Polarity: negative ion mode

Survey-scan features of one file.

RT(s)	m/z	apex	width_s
619	175.089	1.3e5	9
619	88.041	5.4e4	15
619	140.036	4.7e4	16
619	173.027	4.6e4	9
620	428.058	5.3e5	17
620	302.534	3.4e5	12
620	423.041	3.3e5	20
620	443.015	2.0e5	12
620	217.017	1.6e5	27
620	755.083	1.4e5	13
620	421.074	9.3e4	9
620	354.058	7.6e4	8
620	376.022	6.3e4	6
620	292.088	6.1e4	11
620	251.018	6.0e4	19
620	505.032	5.3e4	14
620	213.002	5.3e4	19
620	501.122	4.4e4	12
620	235.047	4.2e4	10
622	168.991	9.6e4	13
622	290.100	7.2e4	7
622	461.025	7.1e4	12
622	166.044	6.9e4	39
622	820.088	6.1e4	10
623	291.084	4.7e5	15
623	157.124	2.9e5	93
623	149.034	2.5e5	21
623	424.043	2.1e5	27
623	425.004	1.7e5	15
623	91.022	1.6e5	91
623	147.024	1.6e5	7
623	429.060	1.5e5	26
623	147.077	1.3e5	19
623	471.027	1.1e5	21
623	129.015	1.1e5	11
623	361.040	9.8e4	22
623	135.945	9.6e4	75
623	146.982	7.8e4	25
623	239.017	7.6e4	9
623	129.059	7.2e4	13
623	377.035	7.1e4	3
623	637.052	5.6e4	14
623	502.981	5.6e4	15
623	299.039	5.5e4	12
623	82.030	5.5e4	46
623	344.980	5.4e4	4
623	393.039	5.3e4	29
623	137.035	5.1e4	10
623	483.112	4.8e4	9
623	619.043	4.7e4	10
623	369.033	4.6e4	9
623	90.028	4.4e4	6
623	235.171	3.9e4	11
624	441.051	2.6e5	18
624	426.071	7.7e4	36
625	247.031	5.2e5	13
625	130.999	1.9e5	30
625	131.024	1.3e5	30
625	249.027	9.7e4	8
625	397.044	9.5e4	31
625	129.092	8.5e4	21
625	208.047	8.0e4	16
625	520.992	6.5e4	14
625	300.037	6.1e4	5
625	203.032	6.1e4	10
625	498.105	6.0e4	18
625	394.033	5.0e4	31
625	487.022	4.3e4	19
625	402.109	4.1e4	18
625	179.020	4.0e4	9
626	405.030	1.6e5	24
626	294.994	8.0e4	23
626	353.054	5.3e5	22
626	248.974	2.4e5	33
626	191.011	1.9e5	27
626	152.981	1.7e5	26
626	343.030	1.5e5	18
626	191.013	1.3e5	14
626	172.959	9.7e4	50
626	87.007	8.9e4	19
626	191.008	7.6e4	15
626	100.986	7.5e4	47
626	279.054	6.8e4	5
626	180.990	5.8e4	20
626	313.005	5.7e4	14
626	332.063	5.6e4	6
626	127.040	5.4e4	38
626	342.077	4.9e4	29
626	320.052	4.8e4	3
626	367.073	4.8e4	75
626	301.019	4.4e4	12
626	201.041	4.3e4	14
626	156.031	4.2e4	24
626	655.062	4.0e4	17
626	128.007	4.0e4	8
626	250.987	3.8e4	5
628	231.052	1.4e5	12
628	281.029	9.0e4	18
628	172.026	5.6e4	16
628	390.983	5.5e4	27
628	455.086	5.4e4	15
628	146.025	5.3e4	20
629	71.014	5.3e5	21
629	341.074	3.7e5	35
629	311.063	7.5e4	3
629	114.056	5.7e4	41
629	157.014	5.2e4	11
629	127.052	5.0e4	8
629	178.033	4.4e4	23
629	164.036	4.2e4	15
629	116.072	3.8e4	6
630	327.035	8.1e4	14
630	231.028	6.4e4	15
631	406.033	1.7e5	30
631	190.950	7.7e4	18
631	128.982	4.5e4	21
631	112.004	4.0e4	6
631	372.972	4.0e4	20
632	76.970	2.8e5	109
632	421.025	1.2e5	12
632	389.022	4.4e4	27
632	440.999	3.8e4	15
634	140.012	2.9e5	18
634	399.045	7.9e4	15
634	90.972	4.7e4	17
634	443.006	4.0e4	8
635	417.054	5.5e4	14
635	437.020	5.5e4	12
635	157.014	5.1e4	8
635	102.056	4.0e4	17
636	371.048	7.0e4	29
637	228.997	1.8e5	15
637	229.012	7.3e4	17
637	201.052	4.3e4	11
637	310.989	4.1e4	17
638	174.963	1.5e5	14
638	137.941	4.1e4	20
638	382.552	3.9e4	6
639	373.040	1.1e5	9
640	175.033	2.9e5	6
640	261.110	2.3e5	12
640	390.050	6.9e4	15
640	141.031	5.5e4	15
640	123.009	4.0e4	11
640	328.060	3.8e4	13
641	380.048	1.1e5	14
641	185.010	5.5e5	38
641	174.965	2.0e5	5
641	118.999	1.5e5	29
641	175.089	9.6e4	6
641	235.047	7.1e4	18
641	291.036	6.1e4	5
641	317.017	5.9e4	16
641	140.036	4.7e4	29
642	311.063	7.7e4	9
642	355.053	7.3e4	15
642	302.053	5.0e4	14
643	185.021	2.0e5	14
643	358.048	1.8e5	12
643	78.959	1.2e5	8
643	360.047	9.4e4	12
643	222.063	8.3e4	15
643	398.059	8.3e4	18
643	178.992	7.7e4	9
643	188.021	6.5e4	35
643	159.067	6.2e4	39
643	322.045	5.9e4	10
643	411.060	5.3e4	12
643	241.031	5.0e4	14
643	260.026	4.1e4	8
644	363.075	2.9e5	11
644	337.042	2.0e5	17
644	362.079	7.0e4	9
644	201.038	3.4e5	15
644	379.070	2.9e5	20
644	172.026	2.5e5	11
644	179.048	2.2e5	11
644	397.081	1.8e5	12
644	330.048	1.4e5	26
644	179.063	1.0e5	14
644	219.037	8.6e4	15
644	159.030	8.6e4	17
644	265.021	6.8e4	14
644	396.084	6.5e4	11
644	348.058	6.5e4	9
644	324.066	5.7e4	20
644	357.028	5.7e4	11
644	372.039	4.4e4	12
644	349.060	4.3e4	17
644	378.074	4.3e4	12
646	259.023	4.1e5	14
646	323.079	7.2e4	9
646	395.065	5.1e5	12
646	359.121	3.7e5	9
646	239.078	3.0e5	12
646	212.021	1.9e5	20
646	367.106	1.9e5	9
646	88.988	1.9e5	21
646	299.016	1.8e5	12
646	95.980	1.7e5	305
646	215.033	1.7e5	12
646	125.025	1.7e5	20
646	283.031	1.5e5	11
646	394.068	1.4e5	10
646	133.008	1.3e5	9
646	123.902	9.5e4	39
646	293.052	9.4e4	15
646	440.074	8.6e4	19
646	480.983	8.5e4	14
646	263.040	7.4e4	12
646	205.053	7.3e4	15
646	193.036	6.5e4	24
646	217.031	5.8e4	9
646	366.110	5.7e4	9
646	127.052	5.0e4	15
646	289.039	4.7e4	6
646	502.952	4.0e4	12
647	441.071	3.7e5	24
647	364.058	2.8e5	9
647	409.100	5.5e4	12
647	282.034	3.8e4	9
647	277.033	1.8e5	8
647	141.020	1.5e5	21
647	100.041	1.0e5	48
647	142.015	9.0e4	20
647	225.062	6.4e4	8
647	157.015	6.1e4	12
647	204.016	6.1e4	17
647	160.026	5.8e4	39
647	221.061	5.7e4	6
647	407.085	4.4e4	9
647	246.074	4.1e4	14
649	319.049	4.5e5	12
649	353.037	2.5e5	13
649	279.054	1.6e5	5
649	318.053	9.5e4	11
649	331.032	6.0e4	14
649	273.002	5.2e4	12
649	206.031	4.5e5	11
649	382.064	4.4e5	9
649	321.028	4.2e5	12
649	78.959	2.3e5	6
649	133.009	2.1e5	12
649	394.032	2.1e5	12
649	174.005	2.1e5	8
649	320.068	2.0e5	8
649	376.022	2.0e5	13
649	201.005	1.7e5	15
649	130.015	1.4e5	15
649	133.055	1.3e5	8
649	116.036	1.1e5	53
649	132.974	9.9e4	6
649	369.033	7.4e4	12
649	553.086	4.8e4	20
649	182.994	4.7e4	18
649	276.042	4.6e4	12
649	145.062	4.0e4	17
650	305.033	7.9e4	12
650	333.028	4.3e5	12
650	318.016	3.9e5	9
650	133.020	2.3e5	14
650	175.034	1.9e5	12
650	277.038	1.8e5	11
650	320.032	1.5e5	12
650	133.019	1.4e5	14
650	332.032	1.4e5	8
650	236.989	1.3e5	12
650	236.042	1.1e5	9
650	294.984	1.1e5	17
650	112.004	9.2e4	18
650	216.929	8.9e4	11
650	157.087	8.9e4	57
650	374.019	7.9e4	14
650	296.964	7.6e4	10
650	137.028	7.0e4	12
650	175.037	6.8e4	17
650	144.031	6.3e4	38
650	285.020	5.4e4	11
650	350.055	5.1e4	11
650	279.073	4.7e4	5
650	364.021	4.6e4	12
650	347.027	4.6e4	14
650	373.023	4.4e4	14
652	392.029	9.4e4	8
652	348.039	9.1e4	8
652	224.979	5.3e4	6
652	362.007	2.6e5	11
652	198.987	1.4e5	12
652	194.947	9.9e4	14
652	176.937	9.4e4	12
652	345.024	9.4e4	9
652	394.045	8.4e4	10
652	308.993	7.8e4	8
652	174.948	7.6e4	17
652	405.049	7.3e4	19
652	153.020	6.3e4	12
652	463.074	5.6e4	13
652	159.011	5.4e4	9
652	247.027	5.3e4	8
652	87.045	5.0e4	39
652	376.999	4.8e4	11
652	314.906	4.4e4	11
652	141.031	4.2e4	11
652	254.914	4.0e4	9
652	359.008	4.0e4	12
652	187.025	4.0e4	12
652	244.986	3.9e4	5
652	104.991	3.8e4	11
653	365.018	1.7e5	12
653	315.018	5.0e4	11
653	71.014	5.0e5	18
653	154.999	3.2e5	126
653	445.055	3.0e5	12
653	114.020	1.5e5	39
653	86.025	1.5e5	27
653	133.056	1.4e5	8
653	274.026	1.4e5	8
653	170.994	9.1e4	18
653	133.021	8.5e4	12
653	476.049	7.4e4	12
653	463.055	5.0e4	9
653	355.017	5.0e4	11
653	133.023	4.3e4	11
653	352.983	4.1e4	8
655	465.090	2.0e5	9
655	347.003	9.8e4	10
655	319.068	5.1e4	21
655	146.025	4.1e4	11
655	83.025	3.8e4	8
656	318.048	2.2e5	12
656	229.036	1.2e5	16
656	507.044	5.0e4	7
656	460.054	4.2e4	17
656	505.065	4.0e4	12
656	303.037	7.1e4	12
656	158.010	7.0e4	17
656	158.083	5.8e4	11
656	507.080	5.4e4	11
656	129.039	4.7e4	11
656	273.073	3.8e4	11
656	123.057	3.8e4	15
658	321.047	3.5e5	11
658	348.027	3.5e5	8
658	392.037	1.7e5	8
658	406.033	1.7e5	9
658	424.042	1.6e5	3
658	625.937	8.5e4	11
658	404.029	6.8e4	12
658	389.018	5.9e4	9
659	289.034	5.4e5	15
659	539.070	6.4e4	10
659	723.916	7.6e4	6
659	247.047	4.8e4	8
659	82.030	4.4e4	6
659	388.967	4.1e4	8
659	118.015	3.8e4	6
661	549.940	3.9e4	9
661	537.055	1.3e5	7
661	326.975	1.1e5	17
661	426.983	1.0e5	6
661	109.041	7.1e4	14
661	93.035	6.9e4	12
661	351.028	5.7e4	9
661	290.037	5.6e4	12
661	101.061	5.5e4	15
661	254.250	5.3e4	3
661	390.956	4.9e4	6
661	382.994	4.4e4	6
661	309.993	4.3e4	3
661	346.949	4.1e4	3
661	328.939	3.9e4	9
662	78.959	3.0e5	12
662	497.056	1.7e5	13
662	506.020	8.7e4	13
662	381.039	4.1e4	4
664	587.981	1.8e5	13
664	516.975	1.7e5	12
664	185.112	1.2e5	24
664	505.951	9.4e4	14
664	603.967	6.2e4	12
664	563.937	4.9e4	12
664	438.058	4.4e4	4
664	573.966	4.2e4	6
664	428.028	4.2e4	7
665	507.994	4.4e5	15
665	545.969	1.9e5	15
665	424.014	1.5e5	6
665	207.007	4.5e5	6
665	367.989	1.5e5	7
665	421.044	9.8e4	4
665	558.914	9.1e4	10
665	509.948	7.8e4	7
665	535.038	6.8e4	13
667	506.028	9.1e4	13
667	505.958	5.5e4	7
667	264.474	3.2e5	16
667	392.904	2.0e5	15
667	439.055	1.9e5	21
667	422.785	1.3e5	3
667	261.026	9.5e4	10
